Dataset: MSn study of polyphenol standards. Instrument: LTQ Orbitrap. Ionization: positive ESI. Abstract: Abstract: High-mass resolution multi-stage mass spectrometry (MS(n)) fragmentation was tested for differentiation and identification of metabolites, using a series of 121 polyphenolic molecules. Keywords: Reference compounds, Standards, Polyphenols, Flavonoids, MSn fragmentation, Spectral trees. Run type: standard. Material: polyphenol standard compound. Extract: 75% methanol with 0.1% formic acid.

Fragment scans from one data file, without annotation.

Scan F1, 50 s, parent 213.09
# m/z 相対強度
107.049 100.0
167.086 4.0
185.096 18.4
195.081 26.5

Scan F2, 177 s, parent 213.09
# m/z 相対強度
107.049 100.0
167.086 4.1
185.096 18.5
195.081 25.7

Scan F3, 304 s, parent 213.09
# m/z 相対強度
107.049 100.0
167.086 3.8
185.096 18.0
195.081 25.7

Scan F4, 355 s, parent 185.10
# m/z 相対強度
50.007 5.1
64.958 6.6
73.899 7.1
74.930 7.2
91.043 9.1
91.961 7.0
107.066 6.0
119.890 7.3
121.848 5.7
129.919 6.2
153.070 12.3
157.065 17.5
157.101 20.9
159.990 6.4
163.092 6.6
167.086 34.6
170.073 100.0
178.826 7.4
182.019 5.8
182.786 6.2

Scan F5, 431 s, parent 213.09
# m/z 相対強度
107.049 100.0
167.086 3.7
185.096 18.7
195.081 26.0

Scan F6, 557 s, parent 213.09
# m/z 相対強度
107.049 100.0
167.086 4.1
185.096 18.8
195.081 26.4

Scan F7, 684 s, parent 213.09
# m/z 相対強度
107.049 100.0
167.086 4.0
185.096 18.3
195.081 26.0

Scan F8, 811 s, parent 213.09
# m/z 相対強度
107.049 100.0
167.086 4.1
185.096 18.0
195.081 26.5
